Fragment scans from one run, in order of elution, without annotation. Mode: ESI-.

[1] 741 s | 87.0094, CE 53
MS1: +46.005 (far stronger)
INTENSE (30-100%): m/z 52.629 58.529 62.436 80.121 81.978 83.592 87.010

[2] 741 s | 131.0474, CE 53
INTENSE (30-100%): m/z 86.940 91.991 93.920 100.137 105.064 114.021

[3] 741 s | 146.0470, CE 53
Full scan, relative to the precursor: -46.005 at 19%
INTENSE (30-100%): m/z 50.726 61.681 70.757 98.403 130.299

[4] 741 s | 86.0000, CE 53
INTENSE (30-100%): m/z 86.000
MODERATE (5-30%): m/z 53.345 54.065

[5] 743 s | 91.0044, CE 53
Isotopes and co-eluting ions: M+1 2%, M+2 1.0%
INTENSE (30-100%): m/z 53.180 56.983

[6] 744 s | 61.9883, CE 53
INTENSE (30-100%): m/z 61.988

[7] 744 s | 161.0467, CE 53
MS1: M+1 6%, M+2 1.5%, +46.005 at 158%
INTENSE (30-100%): m/z 59.014 60.080 73.030 101.025

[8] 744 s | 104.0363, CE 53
INTENSE (30-100%): m/z 72.009 74.025 104.036
MODERATE (5-30%): m/z 91.992

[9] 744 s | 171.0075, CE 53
INTENSE (30-100%): m/z 78.959
FAINT (0-5%): m/z 51.956 87.041 91.993 96.077

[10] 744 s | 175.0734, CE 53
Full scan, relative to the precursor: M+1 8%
INTENSE (30-100%): m/z 88.041 145.063
MODERATE (5-30%): m/z 50.993 91.990

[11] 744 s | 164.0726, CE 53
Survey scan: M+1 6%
INTENSE (30-100%): m/z 50.157 52.767 58.252 71.726 72.009 91.991 111.531 114.682 147.047

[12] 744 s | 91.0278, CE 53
INTENSE (30-100%): m/z 51.591 61.328 67.483 70.884 80.996 84.891 85.247

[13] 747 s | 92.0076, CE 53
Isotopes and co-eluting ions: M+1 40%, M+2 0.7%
INTENSE (30-100%): m/z 57.799 59.483 60.204 79.953 82.163

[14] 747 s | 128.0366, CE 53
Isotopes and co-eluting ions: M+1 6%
INTENSE (30-100%): m/z 128.037
MODERATE (5-30%): m/z 91.993 106.860

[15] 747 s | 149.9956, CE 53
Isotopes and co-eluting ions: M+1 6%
INTENSE (30-100%): m/z 70.057 78.034 91.990 149.996

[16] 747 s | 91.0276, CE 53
INTENSE (30-100%): m/z 53.306 81.454 84.306

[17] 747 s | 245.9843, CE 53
INTENSE (30-100%): m/z 61.988
MODERATE (5-30%): m/z 80.869 91.994 178.026

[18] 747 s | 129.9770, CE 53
INTENSE (30-100%): m/z 61.988
MODERATE (5-30%): m/z 51.914 80.902 88.041 91.989

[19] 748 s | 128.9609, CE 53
INTENSE (30-100%): m/z 59.842 66.333 71.649 84.944 111.112 115.928

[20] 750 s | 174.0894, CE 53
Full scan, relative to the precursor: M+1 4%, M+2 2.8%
INTENSE (30-100%): m/z 131.084
MODERATE (5-30%): m/z 50.220 60.713 62.373 67.343 76.652 88.755 106.141 130.199 131.430 141.566

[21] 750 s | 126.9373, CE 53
INTENSE (30-100%): m/z 82.946
MODERATE (5-30%): m/z 51.187 54.159 57.473 76.059

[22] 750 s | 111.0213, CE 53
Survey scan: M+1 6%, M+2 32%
INTENSE (30-100%): m/z 78.960 111.021
MODERATE (5-30%): m/z 88.011 91.989 91.994

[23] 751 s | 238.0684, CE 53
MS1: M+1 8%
INTENSE (30-100%): m/z 61.988
MODERATE (5-30%): m/z 50.702 86.729 91.992 98.683 111.680 139.081 213.314

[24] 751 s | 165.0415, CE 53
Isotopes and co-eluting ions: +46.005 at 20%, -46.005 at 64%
INTENSE (30-100%): m/z 55.818 68.639 80.859 92.847 110.225

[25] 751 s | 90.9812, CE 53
INTENSE (30-100%): m/z 55.919 60.677 75.480 86.719 88.376 88.552

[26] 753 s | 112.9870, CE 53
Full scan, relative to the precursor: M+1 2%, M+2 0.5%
INTENSE (30-100%): m/z 68.996
FAINT (0-5%): m/z 112.987

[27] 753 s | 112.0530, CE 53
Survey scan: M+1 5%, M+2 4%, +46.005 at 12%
INTENSE (30-100%): m/z 112.053
FAINT (0-5%): m/z 61.883 69.180 87.630

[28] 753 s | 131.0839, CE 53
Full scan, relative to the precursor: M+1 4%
INTENSE (30-100%): m/z 131.084
MODERATE (5-30%): m/z 50.947 66.909 91.989

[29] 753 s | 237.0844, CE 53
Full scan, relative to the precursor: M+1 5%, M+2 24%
INTENSE (30-100%): m/z 61.988
MODERATE (5-30%): m/z 91.992
FAINT (0-5%): m/z 53.753 56.208 69.865 87.752

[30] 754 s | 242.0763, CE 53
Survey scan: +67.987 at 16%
INTENSE (30-100%): m/z 61.988 91.991 131.084
MODERATE (5-30%): m/z 54.029 148.121 194.766

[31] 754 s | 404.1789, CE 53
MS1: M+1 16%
INTENSE (30-100%): m/z 90.908 169.925 242.144 404.178

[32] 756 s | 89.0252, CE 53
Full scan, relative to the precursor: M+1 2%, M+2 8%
INTENSE (30-100%): m/z 89.025
FAINT (0-5%): m/z 70.209 85.243

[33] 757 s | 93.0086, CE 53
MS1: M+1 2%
INTENSE (30-100%): m/z 52.096 64.366 65.015

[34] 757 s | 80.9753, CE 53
INTENSE (30-100%): m/z 69.153 71.718

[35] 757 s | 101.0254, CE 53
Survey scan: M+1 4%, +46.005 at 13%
INTENSE (30-100%): m/z 55.019 59.873 66.477 71.574 86.723 91.992

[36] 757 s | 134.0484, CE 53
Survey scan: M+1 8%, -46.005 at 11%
INTENSE (30-100%): m/z 107.037 134.049
MODERATE (5-30%): m/z 91.989 91.994 92.026 116.009

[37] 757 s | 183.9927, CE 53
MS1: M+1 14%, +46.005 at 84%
INTENSE (30-100%): m/z 68.996 69.999
MODERATE (5-30%): m/z 91.990 113.991 130.143 137.824

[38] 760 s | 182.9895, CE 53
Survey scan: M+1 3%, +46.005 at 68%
INTENSE (30-100%): m/z 68.996
MODERATE (5-30%): m/z 112.987

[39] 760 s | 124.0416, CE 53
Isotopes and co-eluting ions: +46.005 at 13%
INTENSE (30-100%): m/z 60.081 79.958 91.989 91.994 124.042

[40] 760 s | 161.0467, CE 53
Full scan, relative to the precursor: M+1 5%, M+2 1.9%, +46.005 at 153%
INTENSE (30-100%): m/z 50.632 73.643 91.991 96.757 98.713 100.380 140.509 142.781

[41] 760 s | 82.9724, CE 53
INTENSE (30-100%): m/z 56.022 56.110 65.415

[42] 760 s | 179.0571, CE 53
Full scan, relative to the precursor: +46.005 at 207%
INTENSE (30-100%): m/z 51.164 59.014 63.566 68.433 71.014 79.434 91.990 104.175 104.831 113.196 150.485

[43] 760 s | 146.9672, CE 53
INTENSE (30-100%): m/z 61.988
MODERATE (5-30%): m/z 59.809 78.891 109.238 113.425

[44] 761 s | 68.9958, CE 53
INTENSE (30-100%): m/z 52.562 56.846 57.590 59.725

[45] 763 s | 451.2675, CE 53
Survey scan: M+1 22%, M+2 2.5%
INTENSE (30-100%): m/z 78.959
MODERATE (5-30%): m/z 80.039 81.046 91.990 93.047 110.074 129.105 140.013 154.064 200.140 214.049 451.270
FAINT (0-5%): m/z 163.827 165.104 174.054 203.127

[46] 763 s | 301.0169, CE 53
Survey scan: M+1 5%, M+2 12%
INTENSE (30-100%): m/z 80.966 91.992 242.889 276.019 301.016

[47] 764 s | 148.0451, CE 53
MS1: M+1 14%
INTENSE (30-100%): m/z 51.241 53.159 85.771 117.507 120.729 129.543 135.577

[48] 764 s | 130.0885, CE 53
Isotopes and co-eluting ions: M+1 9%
INTENSE (30-100%): m/z 78.905 91.993 120.977 130.088

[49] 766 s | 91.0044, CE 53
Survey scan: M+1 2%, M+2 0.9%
INTENSE (30-100%): m/z 53.640 56.462 75.102 81.807 86.054

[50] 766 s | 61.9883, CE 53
INTENSE (30-100%): m/z 61.988

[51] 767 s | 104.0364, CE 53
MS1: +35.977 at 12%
INTENSE (30-100%): m/z 72.009 74.025 91.990 104.037
MODERATE (5-30%): m/z 77.959

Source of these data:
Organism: Mus musculus
Acquired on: Thermo Q Exactive Orbitrap
Study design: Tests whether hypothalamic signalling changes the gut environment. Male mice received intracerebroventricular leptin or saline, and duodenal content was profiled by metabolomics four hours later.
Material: duodenum intestinal content
This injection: chromatography: HILIC; Merck SeQuant ZIC-HILIC (150 x 2.1 mm, 5 µm)
Dataset: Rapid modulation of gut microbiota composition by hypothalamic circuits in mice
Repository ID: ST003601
